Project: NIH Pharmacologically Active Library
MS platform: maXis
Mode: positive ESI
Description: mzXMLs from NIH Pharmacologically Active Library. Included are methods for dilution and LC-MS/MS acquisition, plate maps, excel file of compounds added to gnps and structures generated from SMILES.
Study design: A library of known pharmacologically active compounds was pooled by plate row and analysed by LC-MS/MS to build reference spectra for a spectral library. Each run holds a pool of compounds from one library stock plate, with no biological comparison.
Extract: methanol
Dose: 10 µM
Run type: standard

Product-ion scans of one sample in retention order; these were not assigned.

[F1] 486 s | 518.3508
TALL (25-100%): m/z 347.178 481.284
MEDIUM (5-25%): m/z 235.052 291.116 348.177
SHORT (0-5%): m/z 95.046 95.062 110.104 126.052 143.017 145.056 147.110 154.132 160.876 184.893 204.855 214.227 226.134 228.962 235.159 246.144 264.789 276.269 292.127 309.759 334.401 343.138 346.776 348.223 365.206 405.243 435.244 438.452 443.077 460.323 499.272

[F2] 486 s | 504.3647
TALL (25-100%): m/z 129.974 161.126 179.070 182.103 184.885 186.888 198.965 211.087 219.220 220.108 224.885 228.959 235.052 237.169 252.875 267.126 278.188 291.116 321.119 330.240 338.208 347.173 348.185 373.185 374.198 377.188 385.251 403.239 429.294 433.246 465.521 495.588 501.346 501.984 502.332 502.453

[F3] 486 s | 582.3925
TALL (25-100%): m/z 122.096 124.087
MEDIUM (5-25%): m/z 51.904 60.089 65.093 65.991 99.967 102.060 107.076 121.100 123.093 147.925 152.096 171.062 175.047 184.883 217.130 226.964 228.968 231.030 273.125 281.133 291.110 291.180 296.327 298.311 322.130 347.169 371.220 384.767 401.403 441.255 459.179 541.451 580.732 582.398

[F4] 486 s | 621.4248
TALL (25-100%): m/z 129.990 465.224 619.416 621.422
MEDIUM (5-25%): m/z 52.014 103.055 109.100 125.994 134.073 136.113 162.123 163.131 164.140 188.030 213.104 242.950 252.881 291.105 293.136 302.849 328.185 340.359 353.071 353.786 388.720 409.157 411.139 413.247 482.289 503.430 547.824 576.863 577.326 605.382 618.469 619.511

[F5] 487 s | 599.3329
TALL (25-100%): m/z 599.325
SHORT (0-5%): m/z 124.124 158.961 173.099 178.110 184.893 191.030 192.069 214.218 216.936 231.941 258.185 285.973 288.276 291.125 294.986 340.250 341.363 367.769 374.298 378.213 445.288 465.182 466.213 481.301 500.305 505.321 515.182 518.053 567.299 583.296 584.306 592.232 596.373 596.590 597.402

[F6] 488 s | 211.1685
TALL (25-100%): m/z 63.026 96.056 103.051 118.067 129.071 155.065 156.068 157.082 168.059 168.126 169.092 170.085 171.092 174.095 177.086 181.073 181.124 183.093 184.095 184.120 194.093 195.098 197.116 211.167
MEDIUM (5-25%): m/z 152.066 209.102

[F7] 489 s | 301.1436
TALL (25-100%): m/z 59.067 91.056 108.076 115.963 125.091 154.073 157.072 159.104 171.102 180.084 184.889 184.913 185.124 186.095 186.130 191.149 195.107 197.114 198.143 202.164 204.175 212.144 212.237 234.894 240.136 240.173 249.912 252.041 254.184 281.996 282.190 283.117 299.220 299.254
MEDIUM (5-25%): m/z 199.122 210.876

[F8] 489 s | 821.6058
TALL (25-100%): m/z 821.598
MEDIUM (5-25%): m/z 50.962 132.987 161.106 175.957 183.066 226.955 295.181 309.995 317.231 321.960 339.854 341.850 406.255 435.287 455.324 470.077 473.289 491.782 506.356 546.806 550.671 551.886 592.374 619.738 656.936 658.452 692.392 736.948 761.528 785.797 808.392 818.046 818.545 819.202 819.499

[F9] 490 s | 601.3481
TALL (25-100%): m/z 601.341
MEDIUM (5-25%): m/z 599.318
SHORT (0-5%): m/z 109.102 129.982 158.964 175.153 176.192 182.905 184.889 208.892 229.143 231.091 256.025 263.018 313.326 335.138 341.361 365.224 365.252 402.294 413.274 437.270 463.305 469.935 473.670 478.765 479.850 495.691 538.479 555.384 573.594 575.885 589.679 598.906 599.395 599.458

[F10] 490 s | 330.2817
TALL (25-100%): m/z 132.075 134.064 134.101 143.076 151.099 154.074 157.105 161.084 167.082 171.107 175.095 177.028 182.948 189.154 192.770 193.075 195.121 206.978 218.864 230.169 240.294 246.191 256.242 258.186 272.190 272.216 286.213 286.253 287.153 300.225 301.248 314.241 315.189 315.254 328.171 328.269

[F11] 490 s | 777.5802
TALL (25-100%): m/z 777.569
MEDIUM (5-25%): m/z 101.059 153.168 175.132 259.919 265.957 269.971 282.953 284.817 313.217 365.039 377.243 378.826 379.225 405.161 409.274 428.281 429.085 429.283 444.299 449.309 475.738 534.321 540.448 550.727 568.372 577.352 585.395 591.406 707.457 751.854 755.904 758.346 774.180 774.441 775.499

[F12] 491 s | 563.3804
TALL (25-100%): m/z 310.315 561.383 563.379
MEDIUM (5-25%): m/z 110.088 175.145 182.203 186.122 195.149 215.132 256.016 263.877 282.285 285.809 290.176 298.329 302.147 309.326 368.224 378.226 403.264 429.258 431.248 459.231 473.336 495.302 503.412 506.267 513.701 517.824 525.269 534.294 547.407 553.730 560.399 561.300 561.489
